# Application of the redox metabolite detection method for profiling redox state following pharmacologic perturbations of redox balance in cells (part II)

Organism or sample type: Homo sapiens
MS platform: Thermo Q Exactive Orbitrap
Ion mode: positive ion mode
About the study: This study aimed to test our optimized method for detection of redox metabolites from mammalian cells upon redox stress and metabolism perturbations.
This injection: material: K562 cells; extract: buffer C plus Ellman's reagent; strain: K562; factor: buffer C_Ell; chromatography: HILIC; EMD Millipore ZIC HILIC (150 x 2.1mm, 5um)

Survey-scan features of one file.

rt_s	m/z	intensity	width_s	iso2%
411	226.012	1.0e5	11	-
411	220.004	8.1e4	9	-
411	74.060	7.5e4	30	-
411	142.086	6.9e4	28	-
414	118.082	4.9e5	9	-
414	118.090	3.3e5	11	-
414	257.074	3.0e5	15	-
414	144.102	1.7e5	17	-
414	288.202	1.6e5	24	-
414	118.080	1.6e5	11	-
414	118.121	1.3e5	24	-
414	374.213	1.2e5	11	-
414	214.099	1.1e5	30	-
414	273.048	1.0e5	13	-
414	325.143	9.8e4	74	-
414	155.081	9.6e4	13	-
414	212.084	9.3e4	24	-
414	184.073	9.2e4	20	-
414	168.065	9.1e4	35	-
414	222.108	8.4e4	13	-
414	151.112	8.1e4	37	-
414	251.185	8.0e4	37	-
414	537.165	7.5e4	39	-
414	220.133	7.3e4	33	-
414	706.536	7.1e4	20	-
414	142.050	6.4e4	9	-
414	174.128	6.4e4	37	-
414	211.169	6.0e4	33	-
414	718.572	5.5e4	15	-
414	177.091	5.1e4	13	-
414	193.143	5.1e4	9	-
414	142.948	4.9e4	22	-
416	356.217	4.9e5	15	-
416	77.091	4.5e5	13	-
416	162.050	4.1e5	15	-
416	194.048	3.1e5	28	-
416	411.285	2.8e5	13	-
416	204.086	2.6e5	56	-
416	119.083	2.3e5	13	-
416	161.096	1.7e5	142	-
416	309.128	1.6e5	13	-
416	314.138	1.4e5	11	-
416	119.085	1.3e5	22	-
416	238.086	1.2e5	15	-
416	171.090	1.2e5	24	-
416	216.030	1.0e5	20	-
416	126.055	1.0e5	52	-
416	278.123	9.9e4	15	-
416	212.087	9.7e4	15	-
416	301.111	9.1e4	11	-
416	759.571	8.8e4	17	-
416	500.296	8.4e4	11	-
416	226.025	8.3e4	17	-
416	123.096	7.5e4	9	-
416	225.196	7.4e4	17	-
416	170.084	7.1e4	20	-
416	415.211	7.0e4	39	-
416	219.195	6.4e4	30	-
416	89.060	5.9e4	9	-
416	226.107	5.7e4	11	-
416	482.405	5.6e4	20	-
416	282.221	5.3e4	11	-
416	684.201	5.1e4	15	-
416	410.185	4.7e4	9	-
418	244.094	8.4e5	13	-
418	118.091	3.5e5	11	-
418	175.022	1.8e5	11	-
418	217.082	1.7e5	13	-
418	146.081	1.6e5	13	-
418	266.076	1.5e5	11	-
418	83.060	1.2e5	41	-
418	576.410	1.1e5	69	-
418	376.059	1.1e5	17	-
418	172.096	1.0e5	35	-
418	172.169	9.2e4	41	-
418	255.008	9.0e4	15	-
418	784.582	8.1e4	13	-
418	230.006	7.9e4	15	-
418	808.582	7.9e4	20	-
418	372.065	7.3e4	9	-
418	233.046	6.6e4	11	-
418	744.589	6.4e4	22	-
418	304.175	6.2e4	11	-
418	132.065	6.0e4	37	-
418	239.063	6.0e4	9	-
418	654.951	5.4e4	9	-
418	182.190	4.9e4	9	-
418	102.091	4.6e4	24	-
420	127.050	3.8e5	11	-
420	237.107	1.2e5	11	-
420	118.092	9.3e4	11	-
420	123.091	9.1e4	39	-
420	209.068	9.1e4	15	-
420	400.243	8.5e4	69	-
420	250.188	7.1e4	33	-
420	173.055	6.3e4	11	-
420	116.107	6.1e4	35	-
420	216.097	6.1e4	9	-
420	125.036	5.4e4	9	-
422	120.065	5.7e5	17	-
422	174.998	3.4e5	35	-
422	175.071	1.8e5	11	-
422	153.040	1.4e5	11	-
422	238.074	1.1e5	11	-
422	277.136	1.1e5	9	-
422	145.097	7.6e4	13	-
422	230.095	6.2e4	17	-
425	170.117	3.2e5	17	-
425	217.118	1.5e5	24	-
425	210.061	1.1e5	59	-
425	285.199	8.2e4	11	-
425	205.086	7.9e4	9	-
425	146.045	7.1e4	39	-
425	186.160	6.8e4	13	-
427	154.044	2.4e5	171	-
427	310.175	2.3e5	17	-
427	451.007	1.9e5	20	-
427	374.042	1.9e5	9	-
427	171.138	1.9e5	140	-
427	139.123	1.9e5	80	-
427	335.032	1.6e5	9	-
427	97.991	1.6e5	24	-
427	125.071	1.5e5	43	-
427	183.078	1.3e5	41	-
427	236.072	1.1e5	24	-
427	234.185	1.0e5	43	-
427	360.362	8.3e4	9	-
427	444.331	7.4e4	39	-
427	74.060	6.8e4	11	-
427	546.399	6.4e4	15	-
429	116.061	5.0e5	15	-
429	245.149	4.6e5	13	-
429	354.201	3.8e5	17	-
429	448.991	2.0e5	24	-
429	143.081	1.9e5	20	-
429	448.085	1.9e5	15	-
429	219.174	1.6e5	142	-
429	235.080	1.6e5	22	-
429	229.033	1.6e5	9	-
429	215.139	1.5e5	9	-
429	229.154	1.0e5	48	-
431	228.086	9.1e5	19	-
431	152.047	8.5e5	173	-
431	786.162	6.5e5	19	-
431	213.059	6.2e5	13	-
431	352.061	4.6e5	13	-
431	253.115	4.2e5	15	-
431	162.998	4.0e5	32	-
431	193.094	3.0e5	26	-
431	154.026	2.9e5	15	-
431	236.998	2.9e5	22	-
431	178.122	2.0e5	20	-
431	461.106	1.9e5	11	-
431	501.389	1.9e5	6	-
431	378.996	1.4e5	13	-
431	252.997	1.1e5	132	-
433	192.074	8.0e5	26	-
433	192.576	4.8e5	9	-
433	499.207	4.6e5	9	-
433	310.106	4.4e5	11	-
433	269.080	3.9e5	9	-
433	483.229	3.0e5	9	-
433	121.081	2.3e5	13	-
433	418.960	1.7e5	15	-
433	462.146	1.3e5	54	-
433	91.771	1.1e5	13	-
433	156.987	1.1e5	11	-
435	116.063	1.0e6	11	-
435	116.078	8.6e5	13	-
435	116.080	6.5e5	11	-
435	116.058	5.4e5	13	-
435	115.901	5.2e5	11	-
435	160.097	4.0e5	17	-
435	75.076	3.6e5	15	-
435	234.982	2.9e5	35	-
435	297.079	2.6e5	13	-
435	390.147	2.0e5	11	-
435	131.162	1.9e5	113	-
435	158.096	1.6e5	32	-
437	158.092	1.0e6	15	-
437	211.105	7.1e5	13	-
437	116.079	4.4e5	9	-
437	135.101	3.8e5	117	-
437	261.120	2.9e5	30	-
437	409.269	1.8e5	22	-
437	151.096	1.3e5	67	-
437	90.091	8.2e4	13	-
440	189.123	7.3e5	15	-
440	117.077	4.4e5	9	-
440	371.150	3.1e5	13	-
440	372.958	2.8e5	15	-
440	344.237	2.8e5	13	-
440	144.102	2.4e5	13	-
440	450.154	2.3e5	9	-
440	597.110	2.2e5	11	-
440	536.165	2.2e5	231	-
440	378.138	1.9e5	11	-
440	448.990	1.8e5	17	-
440	159.117	1.2e5	9	-
440	157.133	1.2e5	13	-
